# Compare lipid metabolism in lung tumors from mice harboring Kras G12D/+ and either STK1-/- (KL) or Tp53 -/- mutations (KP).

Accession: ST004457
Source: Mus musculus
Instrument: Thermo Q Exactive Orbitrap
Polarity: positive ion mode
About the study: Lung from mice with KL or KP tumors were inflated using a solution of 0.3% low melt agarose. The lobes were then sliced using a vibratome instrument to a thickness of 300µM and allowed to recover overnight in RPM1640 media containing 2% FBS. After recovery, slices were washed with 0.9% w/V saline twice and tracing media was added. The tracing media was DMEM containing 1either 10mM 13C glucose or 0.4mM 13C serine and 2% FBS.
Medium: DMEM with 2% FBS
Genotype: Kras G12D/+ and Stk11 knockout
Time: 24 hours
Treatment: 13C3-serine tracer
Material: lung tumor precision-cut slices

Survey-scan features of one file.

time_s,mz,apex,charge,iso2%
1004,518.369,9.0e5,-,-
1004,934.749,6.5e5,1,-
1004,680.692,5.3e6,-,-
1004,973.726,2.8e6,-,-
1004,907.781,1.9e6,1,-
1004,840.796,6.5e5,-,-
1005,843.809,2.0e6,1,-
1005,509.493,1.1e6,-,-
1005,977.738,1.4e6,-,-
1005,839.748,7.5e5,-,-
1006,710.629,3.0e6,-,-
1006,864.767,1.9e6,1,-
1006,725.694,1.4e6,1,-
1006,684.705,1.2e6,-,-
1006,927.723,8.1e5,-,-
1006,981.868,8.0e5,-,-
1006,531.462,6.5e5,-,-
1006,647.574,2.3e6,-,-
1006,846.756,6.8e5,-,-
1008,505.498,1.0e6,-,-
1008,886.733,6.8e5,-,-
1008,832.767,1.6e6,-,-
1008,923.710,1.2e6,-,-
1008,929.818,9.2e5,-,-
1008,835.717,7.6e5,-,-
1009,920.761,4.7e6,-,-
1009,954.839,1.2e6,-,-
1009,1077.931,9.3e5,-,-
1009,813.734,8.4e5,1,-
1009,522.525,1.7e6,1,-
1009,979.851,1.4e6,-,-
1009,642.618,1.1e6,-,-
1009,941.724,9.1e5,-,-
1009,939.820,6.8e5,-,-
1010,926.722,1.4e6,-,-
1010,836.798,7.5e5,-,-
1011,952.814,1.8e6,-,-
1011,883.753,7.6e5,-,-
1011,577.519,5.5e6,-,-
1011,834.792,5.4e6,-,-
1011,958.750,1.3e6,-,-
1011,1739.505,1.1e6,1,-
1011,938.780,9.2e5,-,-
1011,660.614,9.0e5,-,-
1012,1736.495,3.2e6,1,-
1012,897.721,1.7e6,-,-
1012,918.815,1.3e6,-,-
1012,915.814,7.1e5,-,-
1012,572.540,6.8e5,1,-
1012,962.818,6.5e5,-,-
1012,1731.539,5.9e6,1,82
1012,575.504,5.7e6,-,-
1012,904.796,5.5e6,1,-
1012,601.519,5.3e6,1,-
1012,978.813,8.3e5,1,-
1013,578.523,2.3e6,-,-
1013,770.666,9.5e5,-,-
1013,947.846,6.5e5,-,-
1014,1738.501,2.4e6,-,-
1014,888.797,1.5e6,-,-
1014,1782.558,7.7e5,1,-
1014,835.750,1.7e6,-,-
1014,888.806,1.6e6,-,-
1014,832.739,1.3e6,1,-
1014,824.824,9.6e5,-,-
1014,1693.524,6.5e5,-,-
1014,831.849,6.4e5,-,-
1015,835.795,3.2e6,-,-
1015,916.809,3.1e6,1,-
1015,576.507,2.5e6,-,-
1015,980.864,1.2e6,-,-
1015,946.844,1.0e6,-,-
1015,761.648,8.1e5,-,-
1015,919.817,7.5e5,-,-
1015,866.759,6.9e5,-,-
1015,942.726,6.7e5,-,-
1015,880.804,9.9e5,-,-
1015,957.798,6.7e5,-,-
1016,722.666,1.4e6,1,-
1016,841.726,1.1e6,-,-
1016,760.645,1.1e6,-,-
1016,579.526,6.6e5,-,-
1017,838.777,5.2e6,-,-
1017,724.528,7.4e5,-,-
1017,1656.494,6.6e5,-,-
1017,857.761,2.2e6,1,-
1017,687.628,7.0e5,-,-
1018,810.777,7.0e6,-,-
1018,814.791,2.7e6,-,-
1018,823.820,2.1e6,-,-
1018,524.467,1.1e6,1,-
1018,842.729,7.6e5,-,-
1018,887.787,3.7e6,-,-
1018,647.503,2.1e6,1,-
1018,688.603,1.9e6,-,-
1018,910.735,1.3e6,-,-
1018,825.828,1.1e6,-,-
1018,827.835,7.3e5,-,-
1018,800.683,7.1e5,1,-
1019,802.750,6.4e6,-,-
1019,816.798,3.2e6,-,-
1019,802.688,2.7e6,1,-
1019,906.803,1.2e6,-,-
1019,891.785,9.4e5,-,-
1019,827.745,8.6e5,-,-
1019,887.752,8.5e5,-,-
1019,817.800,4.5e6,1,105
1019,821.815,3.3e6,1,-
1019,839.780,2.1e6,-,-
1019,810.716,6.9e5,-,-
1020,801.747,6.6e6,-,-
1020,689.606,1.0e6,1,-
1020,800.743,5.9e6,-,-
1020,820.811,2.5e6,-,-
1020,822.737,1.9e6,1,-
1020,907.785,1.9e6,-,-
1020,1654.488,1.2e6,1,-
1020,890.780,1.2e6,-,-
1021,914.780,1.2e6,-,-
1021,896.833,9.0e5,-,-
1021,840.784,6.9e5,-,-
1022,815.794,4.1e6,-,-
1022,840.765,1.7e6,1,-
1022,552.498,1.0e6,1,-
1022,821.734,3.8e6,-,-
1022,561.524,7.6e5,-,-
1023,884.790,2.8e6,-,-
1023,526.482,1.1e6,-,-
1023,721.660,8.8e5,-,-
1023,893.823,1.9e6,-,-
1024,1787.514,6.7e5,-,-
1024,523.472,6.7e5,-,-
1024,885.794,3.9e6,-,-
1024,890.814,1.7e6,-,-
1024,893.682,9.9e5,-,-
1025,876.768,4.4e6,-,-
1025,873.696,2.9e6,-,-
1025,909.732,2.1e6,-,-
1025,894.826,1.4e6,-,-
1025,934.750,9.2e5,-,-
1025,876.705,6.5e6,1,17
1025,976.824,6.3e6,-,-
1025,886.784,6.2e6,-,-
1025,736.645,3.9e6,1,15
1025,952.735,3.9e6,-,-
1025,891.815,2.9e6,1,-
1025,949.726,2.8e6,-,-
1025,818.723,2.3e6,1,-
1025,887.806,1.4e6,-,-
1025,884.733,1.3e6,-,-
1025,1011.913,7.3e5,-,-
1025,1013.930,7.2e5,-,-
1025,701.623,7.0e5,1,-
1026,1024.833,3.0e6,1,-
1026,889.809,2.2e6,-,-
1026,895.829,1.6e6,-,-
1026,885.732,1.6e6,-,-
1026,937.805,1.5e6,-,-
1026,799.679,1.1e6,-,-
1026,897.835,9.6e5,-,-
1026,915.785,8.7e5,-,-
1026,901.760,8.0e5,1,-
1026,889.668,7.7e5,-,-
1026,965.700,6.8e5,-,-
1026,940.796,6.8e5,1,-
1026,886.734,1.4e6,1,39
1026,742.635,7.2e5,1,-
1026,882.725,6.7e5,1,-
1027,723.605,1.5e6,1,-
1027,892.677,1.3e6,-,-
1027,833.774,8.8e5,-,-
1027,962.817,8.2e5,-,-
1027,951.731,7.6e5,-,-
1027,573.488,6.7e5,-,-
1028,953.738,1.5e6,-,-
1028,912.794,3.9e6,-,-
1028,968.711,1.1e6,1,-
1029,950.729,1.7e6,-,-
1029,979.773,1.8e6,-,-
1029,598.577,6.6e5,-,-
1030,746.665,1.0e6,1,-
1030,509.493,7.8e5,-,-
1030,960.896,3.9e6,1,-
1030,977.827,1.9e6,-,-
1030,903.723,7.1e5,-,-
1030,959.780,6.8e5,-,-
1031,899.771,2.9e6,-,-
1031,980.775,1.3e6,1,-
1031,915.742,1.1e6,1,-
1031,897.720,6.5e5,-,-
1031,909.764,1.9e6,-,-
1032,854.760,4.0e6,1,-
1032,1003.775,9.9e5,-,-
1033,962.902,1.2e6,-,-
1034,954.812,1.3e6,-,-
1034,838.751,1.1e6,-,-
1034,907.757,8.7e5,1,-
1034,811.718,6.5e5,-,-
1035,787.664,7.0e5,-,-
1035,1424.392,1.7e6,-,-
1035,859.748,7.8e5,-,-
1035,1004.776,7.1e5,-,-
1035,611.540,7.0e5,-,-
1036,946.735,1.6e6,-,-
1036,868.784,1.5e6,1,-
1036,1429.389,8.6e5,-,-
1036,889.762,2.9e6,-,-
1036,1425.393,2.4e6,1,74
1036,978.850,1.6e6,-,-
1036,866.782,1.2e6,-,-
1036,936.829,7.2e5,-,-
1037,997.796,7.2e6,-,-
1037,955.815,9.4e5,-,-
1037,994.786,5.0e6,1,-
1037,867.782,2.8e6,-,-
1038,945.732,2.1e6,-,-
1038,1428.390,1.5e6,-,-
1038,1002.752,7.5e5,-,-
1038,932.767,7.4e5,-,-
1038,722.666,1.6e6,1,18
1038,904.820,1.4e6,-,-
1038,966.825,8.9e5,-,-
1039,934.822,3.0e6,-,-
1039,885.846,6.6e5,-,-
1039,687.628,6.7e5,1,-
1040,1649.448,1.2e6,-,-
1040,1647.449,1.1e6,-,-
1040,984.896,1.1e6,-,-
1040,627.535,7.5e5,-,-
1040,956.771,1.2e6,-,-
1040,763.664,8.7e5,-,-
1040,706.650,8.0e5,-,-
1040,768.665,7.6e5,1,-
1041,969.731,2.9e6,-,-
1041,935.825,2.1e6,-,-
1041,991.827,8.6e5,-,-
1042,979.814,1.2e6,-,-
1043,890.764,1.6e6,-,-
1044,762.661,1.5e6,-,-
1044,990.824,1.2e6,-,-
1044,782.723,6.4e5,-,-
1044,985.898,7.7e5,1,-
1045,970.734,1.9e6,1,-
1045,978.811,1.3e6,-,-
1045,863.789,7.3e6,-,-
1045,933.867,3.7e6,-,-
1045,929.837,2.6e6,-,-
1045,1648.448,1.2e6,-,-
1046,1012.927,9.4e5,-,-
1046,865.796,8.3e5,1,-
1046,1650.447,8.6e5,-,-
1046,958.823,6.5e5,-,-
1047,724.528,7.1e5,1,-
1047,928.833,3.6e6,-,-
1047,904.745,1.6e6,-,-
1048,928.736,2.0e6,-,-
1048,1026.839,1.1e6,-,-
1048,867.743,6.8e5,-,-
1048,864.793,2.0e6,-,-
1049,925.729,1.5e6,-,-
1049,1002.845,1.1e6,-,-
1049,786.661,1.1e6,-,-
1050,1035.914,1.3e6,-,-
1050,934.873,1.4e6,-,-
1050,926.729,7.5e5,-,-
1050,910.749,7.3e5,-,-
1050,563.540,6.7e5,1,-
1051,885.765,2.1e6,1,17
1051,861.732,9.3e5,-,-
1051,932.864,5.2e6,-,-
1051,1001.836,2.9e6,-,-
1051,872.771,2.4e6,-,-
1051,836.793,2.2e6,-,-
1051,882.754,1.9e6,1,-
1051,752.728,1.1e6,-,-
1051,1007.883,9.6e5,-,-
1051,839.750,8.4e5,-,-
1051,849.836,6.9e5,-,-
1051,1021.796,6.4e5,-,-
1052,944.740,2.3e6,1,-
1052,552.498,1.1e6,-,-
1052,930.838,1.0e6,-,-
1052,825.774,6.5e5,-,-
1052,980.808,6.4e5,1,-
1052,864.766,1.3e6,1,-
1052,675.678,6.7e5,-,-
1053,623.503,1.8e6,-,-
1053,833.783,5.0e6,1,92
1053,828.705,3.2e6,-,-
1054,831.776,4.1e6,-,-
1054,935.746,3.2e6,1,-
1054,837.796,2.7e6,1,-
1054,998.797,2.0e6,-,-
1054,1034.911,1.8e6,-,-
1054,1006.879,1.1e6,-,-
1054,925.729,1.1e6,-,-
1054,914.854,7.6e5,-,-
1055,840.767,9.4e5,1,-
1056,832.780,2.9e6,-,-
1056,973.726,2.7e6,1,34
1056,828.765,1.6e6,-,-
1056,585.524,1.0e6,1,-
1056,829.769,3.0e6,1,-
1056,908.801,1.8e6,-,-
1057,829.708,1.7e6,-,-
1057,858.784,3.6e6,-,-
1057,860.791,1.7e6,-,-
1057,867.817,8.3e5,-,-
1057,989.699,6.4e5,-,-
1058,974.793,2.7e6,-,-
1058,909.805,2.6e6,-,-
1058,937.752,9.6e5,-,-
1058,1207.332,7.2e5,1,-
1058,976.735,4.4e6,1,30
1058,624.507,1.1e6,-,-
1059,952.823,5.2e6,-,-
1059,853.769,4.7e6,1,109
1059,907.797,3.4e6,-,-
1059,861.795,1.7e6,-,-
1059,869.823,6.9e5,-,-
1059,859.789,3.4e6,-,-
1059,852.766,3.2e6,-,-
1059,1202.335,2.6e6,1,-
1059,839.803,1.1e6,-,-
1060,906.793,3.0e6,-,-
1060,850.698,2.6e6,-,-
1060,905.791,2.1e6,-,-
1060,1321.242,1.0e6,-,-
1060,852.704,5.6e6,-,-
1060,906.760,5.3e6,-,-
1060,899.711,3.9e6,1,25
1060,910.808,1.5e6,-,-
1060,911.811,1.4e6,-,-
1060,826.698,1.2e6,-,-
1060,812.676,7.8e5,-,-
1060,993.713,7.3e5,-,-
1061,903.785,1.3e6,-,-
1061,526.482,6.4e5,-,-
1061,854.711,1.0e6,1,-
1062,1319.235,2.1e6,1,-
1062,825.695,1.7e6,-,-
1062,851.701,1.0e6,-,-
1062,848.770,2.3e6,-,-
1062,992.710,1.1e6,-,-
1063,902.720,6.5e6,1,16
1063,853.708,3.2e6,-,-
1063,885.731,2.1e6,-,-
1063,918.694,1.8e6,1,-
1063,921.732,1.8e6,-,-
1063,868.679,1.3e6,1,20
1063,915.684,8.3e5,-,-
1063,849.695,4.0e6,-,-
1063,907.762,1.6e6,1,-
1063,865.669,9.6e5,1,25
1063,943.827,7.6e5,-,-
1064,939.786,9.2e5,-,-
1064,862.736,7.0e5,-,-
1064,886.734,1.3e6,-,-
1065,674.593,5.1e6,1,5
1065,922.735,1.1e6,1,-
1066,1324.191,1.2e6,1,58
1067,942.824,9.6e5,-,-
1068,689.564,1.4e6,-,-
1068,966.825,7.8e5,-,-
1069,690.567,6.7e5,-,-
1073,735.574,2.9e6,-,-
1073,760.586,2.1e6,1,-
1073,813.686,1.2e6,1,-
1074,815.702,9.6e5,1,-
1075,734.571,7.1e6,-,-
1079,788.546,9.6e5,1,-
1079,762.530,9.3e5,-,-
1080,790.561,2.2e6,-,-
1081,812.546,2.8e6,1,15
1081,836.546,1.5e6,1,28
1081,815.556,1.0e6,1,8
1081,784.514,7.9e5,1,12
1082,791.564,1.1e6,-,-
1082,839.556,1.1e6,1,-
